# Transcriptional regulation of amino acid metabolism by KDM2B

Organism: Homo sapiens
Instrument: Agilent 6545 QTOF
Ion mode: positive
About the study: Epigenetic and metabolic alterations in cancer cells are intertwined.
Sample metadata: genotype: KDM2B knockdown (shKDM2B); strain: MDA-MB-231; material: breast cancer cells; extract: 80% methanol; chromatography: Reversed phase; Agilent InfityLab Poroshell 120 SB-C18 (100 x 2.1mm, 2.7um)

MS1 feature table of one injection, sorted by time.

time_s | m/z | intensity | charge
685 | 101.096 | 4.6e5 | -
685 | 959.675 | 3.9e5 | -
685 | 959.877 | 3.7e5 | -
685 | 705.390 | 3.6e5 | -
685 | 959.476 | 2.7e5 | -
685 | 960.077 | 2.6e5 | -
685 | 207.138 | 1.9e5 | -
685 | 939.625 | 1.8e5 | -
685 | 960.276 | 1.7e5 | -
685 | 959.274 | 1.5e5 | -
686 | 105.091 | 1.6e6 | 1
686 | 87.081 | 1.2e6 | -
686 | 183.135 | 8.0e5 | 1
686 | 206.211 | 6.6e5 | -
686 | 119.107 | 4.5e5 | -
686 | 351.212 | 3.9e5 | 2
686 | 362.751 | 2.1e5 | 2
686 | 1057.079 | 1.6e5 | -
687 | 846.165 | 4.6e5 | -
687 | 163.111 | 4.4e5 | 1
687 | 268.201 | 2.5e5 | -
687 | 846.469 | 1.9e5 | -
688 | 769.331 | 6.3e5 | -
688 | 846.264 | 4.9e5 | -
688 | 769.513 | 3.5e5 | -
688 | 939.739 | 2.9e5 | 3
688 | 940.182 | 2.4e5 | -
688 | 231.116 | 1.9e5 | -
688 | 910.518 | 1.9e5 | -
688 | 460.291 | 1.8e5 | 1
688 | 237.148 | 1.7e5 | -
688 | 714.725 | 1.6e5 | -
688 | 214.089 | 1.5e6 | 1
688 | 846.066 | 7.1e5 | -
688 | 705.305 | 5.3e5 | -
688 | 939.958 | 3.1e5 | -
688 | 910.268 | 2.3e5 | 2
688 | 744.678 | 1.8e5 | -
688 | 728.416 | 1.7e5 | -
688 | 779.608 | 1.6e5 | -
689 | 179.063 | 9.7e5 | -
689 | 769.240 | 6.2e5 | -
689 | 705.472 | 2.3e5 | -
689 | 769.605 | 2.1e5 | -
690 | 769.149 | 6.9e5 | -
690 | 939.848 | 3.2e5 | -
690 | 569.982 | 2.3e5 | 3
690 | 645.373 | 3.2e5 | 2
690 | 846.364 | 2.4e5 | -
690 | 288.195 | 2.0e5 | -
691 | 769.422 | 4.7e5 | -
691 | 369.079 | 3.6e5 | 1
692 | 383.180 | 3.5e5 | 1
692 | 428.238 | 2.9e5 | 1
692 | 400.207 | 2.2e5 | 1
692 | 155.106 | 1.2e6 | 1
692 | 165.091 | 3.9e5 | -
692 | 153.091 | 1.6e5 | -
695 | 842.645 | 2.5e5 | -
695 | 842.842 | 1.8e5 | -
695 | 1052.299 | 1.7e5 | 2
695 | 842.041 | 1.6e5 | 1
695 | 842.243 | 2.6e5 | 1
695 | 153.127 | 1.9e5 | -
696 | 769.332 | 3.3e5 | -
697 | 183.149 | 7.4e5 | 1
697 | 231.159 | 4.2e5 | -
697 | 125.986 | 3.6e5 | -
697 | 842.443 | 3.6e5 | -
697 | 1052.551 | 2.3e5 | 2
697 | 276.217 | 2.0e5 | -
697 | 185.164 | 1.6e5 | -
697 | 163.133 | 1.8e5 | -
697 | 145.989 | 1.8e5 | -
697 | 1053.303 | 1.7e5 | -
698 | 283.263 | 1.7e5 | -
699 | 845.863 | 1.8e5 | -
700 | 504.319 | 1.5e5 | 1
701 | 846.065 | 2.0e5 | -
701 | 355.201 | 1.8e5 | 1
702 | 217.143 | 4.4e5 | -
702 | 203.127 | 3.8e5 | -
702 | 220.154 | 2.0e5 | -
702 | 248.185 | 1.8e5 | -
703 | 788.196 | 3.0e5 | 2
703 | 787.947 | 2.4e5 | 2
704 | 232.190 | 1.5e5 | -
704 | 177.090 | 2.6e5 | -
704 | 408.258 | 1.7e5 | 1
705 | 197.164 | 5.9e5 | 1
706 | 211.096 | 3.5e5 | -
706 | 97.101 | 2.8e5 | -
706 | 111.117 | 2.4e5 | -
707 | 599.548 | 3.2e5 | 1
707 | 241.143 | 1.6e5 | -
707 | 288.216 | 2.6e5 | -
707 | 691.379 | 2.3e5 | 3
708 | 185.153 | 1.6e5 | -
708 | 271.190 | 1.6e5 | -
708 | 234.169 | 1.5e5 | -
